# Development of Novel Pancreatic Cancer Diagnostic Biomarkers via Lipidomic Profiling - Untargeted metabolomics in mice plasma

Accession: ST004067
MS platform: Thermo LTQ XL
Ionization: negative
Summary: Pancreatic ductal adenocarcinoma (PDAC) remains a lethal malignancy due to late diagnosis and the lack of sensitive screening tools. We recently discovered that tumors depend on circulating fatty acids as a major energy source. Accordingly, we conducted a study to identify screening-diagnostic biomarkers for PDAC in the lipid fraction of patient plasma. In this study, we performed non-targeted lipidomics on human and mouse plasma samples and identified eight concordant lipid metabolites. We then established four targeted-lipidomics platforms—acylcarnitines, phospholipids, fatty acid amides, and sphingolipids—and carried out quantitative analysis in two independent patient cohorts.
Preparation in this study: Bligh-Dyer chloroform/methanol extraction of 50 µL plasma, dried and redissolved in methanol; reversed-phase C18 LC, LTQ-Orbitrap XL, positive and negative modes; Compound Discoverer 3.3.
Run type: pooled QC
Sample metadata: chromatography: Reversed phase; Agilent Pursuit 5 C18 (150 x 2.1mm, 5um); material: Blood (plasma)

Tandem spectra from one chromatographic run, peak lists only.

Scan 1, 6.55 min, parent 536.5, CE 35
# ProductMz	norm. int.
237.3	2448
254.3	2361
255.3	2515
263.2	3643
280.3	9316
296.3	3816
475.7	2646
491.6	3115
493.8	2443
504.6	4299
506.6	10000
507.6	3333
517.7	1484
519.5	2155

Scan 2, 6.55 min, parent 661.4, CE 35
# ProductMz	norm. int.
205.1	10000
206.1	1508
571.9	266
616.0	1053
616.7	439
617.8	688
632.5	223
643.9	227
644.8	272

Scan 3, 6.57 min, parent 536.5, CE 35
# ProductMz	norm. int.
237.2	1194
254.3	1277
255.3	1697
263.4	2065
280.3	4778
281.4	1687
296.2	1160
475.7	1431
491.6	3804
504.8	2087
506.7	10000
507.8	2910
517.8	1836
518.9	1715

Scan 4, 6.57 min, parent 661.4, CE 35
# ProductMz	norm. int.
205.2	10000
206.3	1062
337.6	251
393.4	258
477.6	368
524.6	395
525.6	326
559.4	364
561.7	280
615.0	556
616.7	908
617.8	1676
641.6	715
642.6	282

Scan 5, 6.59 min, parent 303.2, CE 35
# ProductMz	norm. int.
198.3	1962
205.1	1157
213.4	1064
219.3	387
227.3	676
229.3	388
242.2	1097
259.4	10000
260.3	308
271.2	397
274.0	2433
283.3	1104
285.2	847

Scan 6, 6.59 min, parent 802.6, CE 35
# ProductMz	norm. int.
279.4	219
742.7	10000

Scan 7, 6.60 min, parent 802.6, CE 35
# ProductMz	norm. int.
279.4	357
742.7	10000

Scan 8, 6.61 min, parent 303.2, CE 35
# ProductMz	norm. int.
139.3	1475
169.1	2327
241.3	1718
243.2	1052
259.3	10000
261.2	1622
275.2	2490

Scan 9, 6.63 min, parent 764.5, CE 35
# ProductMz	norm. int.
255.3	302
259.3	2035
260.3	213
281.3	6177
282.4	934
283.5	305
303.3	10000
304.4	1506
327.1	311
460.4	330
461.5	243
478.5	5024
479.5	272
717.4	243

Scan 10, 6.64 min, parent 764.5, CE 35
# ProductMz	norm. int.
259.3	1554
260.3	210
281.3	6196
282.4	927
303.3	10000
304.4	1382
329.3	286
460.4	327
478.5	2639
479.4	533
500.5	263

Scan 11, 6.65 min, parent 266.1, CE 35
# ProductMz	norm. int.
96.9	5269
110.7	1901
138.2	4626
181.4	3774
205.0	8867
208.1	3198
221.1	10000
222.9	8096
237.4	4006
245.2	3545

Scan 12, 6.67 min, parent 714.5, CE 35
# ProductMz	norm. int.
255.2	3987
279.3	10000
280.2	390
452.4	1274
476.4	280

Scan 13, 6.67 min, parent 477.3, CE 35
# ProductMz	norm. int.
209.3	302
267.2	674
281.4	429
349.3	340
376.8	420
380.5	735
408.5	370
410.7	493
419.5	375
431.6	1201
432.3	341
433.5	10000
434.7	2539
457.5	612

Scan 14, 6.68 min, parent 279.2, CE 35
# ProductMz	norm. int.
122.9	2289
151.2	5146
178.3	4128
246.2	4260
261.2	10000

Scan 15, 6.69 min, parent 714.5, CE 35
# ProductMz	norm. int.
255.2	4429
256.2	277
279.3	10000
280.4	589
452.5	1672

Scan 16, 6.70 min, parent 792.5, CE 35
# ProductMz	norm. int.
260.4	235
266.7	261
281.4	216
303.3	366
304.6	232
467.8	298
477.5	215
742.1	1229
742.7	10000

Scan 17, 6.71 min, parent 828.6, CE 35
# ProductMz	norm. int.
279.3	287
768.7	10000

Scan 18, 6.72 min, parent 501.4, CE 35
# ProductMz	norm. int.
205.4	2495
277.3	1832
303.6	8130
323.1	2998
364.6	1724
374.2	3162
440.4	2405
444.3	2172
456.0	2466
457.7	6768
472.7	2405
474.7	10000
482.8	1940
484.5	1383

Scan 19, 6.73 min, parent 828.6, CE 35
# ProductMz	norm. int.
279.3	256
768.7	10000

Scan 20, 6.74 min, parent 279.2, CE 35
# ProductMz	norm. int.
114.8	7466
145.0	3108
175.3	1149
206.2	1919
207.2	4016
217.2	7358
218.0	2732
219.1	2241
234.3	10000
235.2	8984
247.0	5303
250.9	3896
261.2	2473
265.3	1405

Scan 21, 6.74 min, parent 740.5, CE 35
# ProductMz	norm. int.
279.3	10000
280.2	1141
281.3	5107
282.4	696
458.3	270
460.3	221
478.6	1478

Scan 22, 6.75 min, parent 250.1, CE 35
# ProductMz	norm. int.
121.1	457
171.1	1026
187.0	466
189.1	1469
203.2	397
205.3	10000
207.3	1757
220.4	1949
221.2	1089
222.7	1102
234.1	488
234.8	1556
236.2	460
250.3	2136

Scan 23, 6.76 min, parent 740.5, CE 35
# ProductMz	norm. int.
279.3	10000
280.3	1339
281.3	5103
282.2	480
460.5	288
476.4	323
478.4	1628
479.4	363

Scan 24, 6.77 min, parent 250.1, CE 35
# ProductMz	norm. int.
123.0	4099
137.1	1088
179.2	3435
181.2	1514
184.9	2137
205.0	7534
206.1	1918
220.1	2329
231.4	1917
234.2	1499
235.3	5400
250.2	10000

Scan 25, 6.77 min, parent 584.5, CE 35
# ProductMz	norm. int.
538.6	10000

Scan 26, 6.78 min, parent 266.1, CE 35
# ProductMz	norm. int.
151.0	3721
181.7	2629
195.3	1908
208.3	2932
209.1	3977
211.0	1411
221.0	10000
222.7	2966
223.3	7031
232.7	2336
233.8	1165
235.2	1488
247.4	3357
250.1	1676

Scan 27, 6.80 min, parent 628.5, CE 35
# ProductMz	norm. int.
582.7	10000
607.9	298
609.2	341

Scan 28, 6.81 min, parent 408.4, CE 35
# ProductMz	norm. int.
127.9	1469
230.1	2947
247.2	2217
281.1	698
309.3	682
323.7	845
335.5	4326
345.4	873
353.7	1360
363.5	10000
364.3	2386
365.6	2952
387.4	1121
389.5	4453

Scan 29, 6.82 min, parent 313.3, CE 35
# ProductMz	norm. int.
225.2	3740
240.5	2949
245.2	3281
251.4	4692
252.5	4783
253.2	3809
267.3	10000
268.6	4060
269.4	3943
270.2	5562
292.3	4583
293.2	4280
294.2	4443
295.3	6294

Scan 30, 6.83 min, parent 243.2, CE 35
# ProductMz	norm. int.
98.9	846
139.0	318
143.0	1853
163.1	362
171.0	616
180.9	4478
183.1	1022
186.9	599
197.4	3013
198.2	1653
199.2	4319
212.3	2115
215.4	1637
225.2	10000

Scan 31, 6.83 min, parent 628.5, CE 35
# ProductMz	norm. int.
493.6	264
582.6	10000
609.8	293

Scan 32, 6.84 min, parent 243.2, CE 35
# ProductMz	norm. int.
136.8	849
141.2	552
169.1	1896
171.1	4316
174.2	576
180.3	844
181.2	10000
186.0	1643
189.1	1653
197.3	5635
199.1	7578
213.2	737
214.0	1307
225.1	6724

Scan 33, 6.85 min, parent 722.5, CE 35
# ProductMz	norm. int.
259.3	911
303.3	10000
304.3	837
417.7	225
418.3	539
436.3	4807
437.5	450

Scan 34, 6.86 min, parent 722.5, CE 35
# ProductMz	norm. int.
259.3	1276
303.3	10000
304.4	377
418.4	760
436.4	5322
437.4	313

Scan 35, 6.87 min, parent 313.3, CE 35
# ProductMz	norm. int.
213.1	1575
241.3	2402
251.4	10000
253.3	1769
255.3	1162
256.4	1174
257.1	1582
267.3	8491
268.7	2050
269.3	4614
270.3	4597
293.2	1798
295.2	4788
296.3	1284

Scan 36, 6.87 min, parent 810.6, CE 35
# ProductMz	norm. int.
303.5	316
391.4	213
723.6	253
750.7	10000
790.8	217

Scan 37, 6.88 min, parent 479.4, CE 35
# ProductMz	norm. int.
281.1	2390
283.3	3359
337.5	5020
351.6	2532
405.7	2874
407.3	2411
411.5	8076
419.5	2471
433.7	6733
434.7	6958
435.6	10000
436.4	2336
459.5	4492
461.7	4390

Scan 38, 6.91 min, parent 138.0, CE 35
# ProductMz	norm. int.
73.0	3362
92.8	7192
95.1	2996
97.0	10000
108.9	2607
110.0	6265
111.2	2566

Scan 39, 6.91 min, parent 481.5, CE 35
# ProductMz	norm. int.
255.3	5845
283.5	1732
381.5	1447
409.8	3206
419.5	3689
420.5	2483
421.7	1903
436.1	8853
437.6	10000
438.7	5137
439.6	1370
461.4	2949
462.6	2418
463.7	3079

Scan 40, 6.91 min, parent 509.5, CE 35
# ProductMz	norm. int.
269.2	984
437.5	1294
447.5	3840
451.7	623
462.2	703
463.7	2561
464.7	3032
465.6	10000
466.7	2122
488.9	753
489.7	1164
490.4	676
491.9	1572
492.8	986

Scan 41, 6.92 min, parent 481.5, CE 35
# ProductMz	norm. int.
255.2	627
283.3	2146
409.5	2246
412.5	700
419.5	3550
420.6	677
435.6	2891
436.7	6763
437.5	10000
438.7	2222
451.7	587
461.6	1188
462.6	1119
463.7	1906

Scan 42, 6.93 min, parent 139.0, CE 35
# ProductMz	norm. int.
79.0	931
85.1	992
96.8	10000
111.0	753
139.0	2803

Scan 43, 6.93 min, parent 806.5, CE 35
# ProductMz	norm. int.
379.4	284
387.4	616
457.4	450
459.4	10000
460.3	1605
482.4	479
500.4	762
502.5	547
683.7	331
743.6	781
744.6	399
763.5	532
786.7	3174
787.7	1355

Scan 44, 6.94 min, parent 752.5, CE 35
# ProductMz	norm. int.
259.2	1238
269.3	3584
284.3	1056
303.3	10000
304.3	2083
305.3	927
327.2	825
328.4	1417
438.5	787
439.5	1813
440.4	1135
463.5	643
464.4	1217
466.4	2097

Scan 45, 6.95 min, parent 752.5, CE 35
# ProductMz	norm. int.
259.2	1105
269.2	4580
283.3	422
284.3	453
303.3	10000
304.4	1250
305.4	635
328.3	637
329.3	443
439.5	846
440.6	709
463.5	470
464.4	646
466.4	2727

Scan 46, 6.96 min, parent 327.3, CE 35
# ProductMz	norm. int.
183.1	1495
191.5	676
225.1	455
241.3	445
255.4	931
265.3	7173
267.3	806
281.4	2898
282.5	1681
283.3	10000
284.5	508
285.4	524
309.3	2365
310.5	839

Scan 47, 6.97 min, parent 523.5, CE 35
# ProductMz	norm. int.
451.2	1311
460.9	1436
461.6	10000
462.7	2910
463.7	1335
477.8	3921
478.6	5352
479.7	8774
480.8	1131
493.6	1226
503.6	1311
504.6	1361
505.7	2603
506.7	1254

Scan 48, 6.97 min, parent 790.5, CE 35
# ProductMz	norm. int.
281.3	5210
283.4	1130
285.4	3071
303.4	1223
327.2	710
329.3	8042
355.3	1178
478.4	3594
722.7	10000
730.8	1082
744.1	778
745.1	757
746.0	708
771.8	618

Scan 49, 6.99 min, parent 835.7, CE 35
# ProductMz	norm. int.
451.6	861
467.5	10000
468.5	2369
493.4	803
699.8	428
700.7	578
707.7	561
747.6	943
748.5	342
766.5	776
788.7	2974
789.7	511
819.9	3347
820.9	1838

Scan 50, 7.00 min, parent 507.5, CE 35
# ProductMz	norm. int.
379.3	640
407.6	683
435.6	691
438.5	2976
439.6	4707
447.5	1012
449.2	776
461.8	886
462.7	6992
463.6	10000
464.7	3489
488.9	799
489.7	4797
490.5	1425

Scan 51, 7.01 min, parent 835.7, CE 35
# ProductMz	norm. int.
451.5	510
467.4	10000
468.6	1918
493.4	572
699.6	333
700.7	567
707.9	406
747.6	511
766.6	944
767.7	393
788.8	1727
789.8	410
819.9	3347
820.9	1571

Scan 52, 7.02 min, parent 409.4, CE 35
# ProductMz	norm. int.
153.1	502
281.2	789
309.3	663
323.5	588
337.4	684
339.7	463
341.4	8037
347.2	1807
349.1	1677
363.5	1176
364.5	3623
365.5	10000
390.4	1045
391.5	5312

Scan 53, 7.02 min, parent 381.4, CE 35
# ProductMz	norm. int.
265.3	1429
312.4	938
313.4	10000
319.3	2620
321.3	3108
335.4	1067
336.5	4377
337.3	8428
338.4	3267
339.3	914
352.4	930
354.7	1310
363.4	7432
364.5	1891

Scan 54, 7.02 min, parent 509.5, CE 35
# ProductMz	norm. int.
255.2	1482
437.6	1770
439.8	1401
440.6	3213
441.5	1787
447.6	2295
448.9	1411
463.7	6421
464.7	4666
465.6	10000
466.8	1748
467.7	1207
490.6	3555
491.7	2922

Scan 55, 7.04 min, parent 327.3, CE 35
# ProductMz	norm. int.
227.3	890
255.2	2148
259.3	1154
265.3	2262
267.2	925
269.4	1798
281.4	5229
282.5	3523
283.5	10000
284.3	1428
285.2	1082
308.3	880
309.4	5508
310.6	964

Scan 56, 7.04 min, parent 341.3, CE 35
# ProductMz	norm. int.
185.1	1074
269.3	2466
272.4	899
273.1	3083
274.3	955
279.4	3071
280.5	2217
295.4	7627
296.5	2231
297.4	10000
298.4	1807
311.2	1644
322.5	1157
323.4	4622

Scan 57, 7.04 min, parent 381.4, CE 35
# ProductMz	norm. int.
309.4	2316
312.5	1552
313.4	9385
319.5	1085
321.1	920
321.7	924
323.4	726
325.6	701
335.4	1873
336.4	3342
337.5	10000
338.4	1033
362.7	903
363.5	4653

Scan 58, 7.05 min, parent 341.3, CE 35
# ProductMz	norm. int.
238.5	1027
241.1	1024
268.9	1100
272.6	1737
273.4	2397
278.5	1145
279.3	2781
281.2	1085
295.3	6216
296.3	3745
297.4	10000
312.5	1276
322.5	4333
323.4	5000

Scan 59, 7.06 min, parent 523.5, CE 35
# ProductMz	norm. int.
434.3	989
451.6	2581
452.6	1210
454.6	2046
455.6	1164
461.6	3762
462.7	1022
477.7	3193
478.5	6650
479.7	10000
480.7	2693
481.7	1136
504.6	1415
505.7	1687

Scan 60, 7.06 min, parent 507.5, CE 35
# ProductMz	norm. int.
365.6	551
395.3	639
435.5	1078
438.5	3716
439.5	6841
440.6	1346
445.7	1024
447.6	790
461.3	889
462.6	5679
463.5	10000
464.8	1508
489.7	4890
490.6	1241
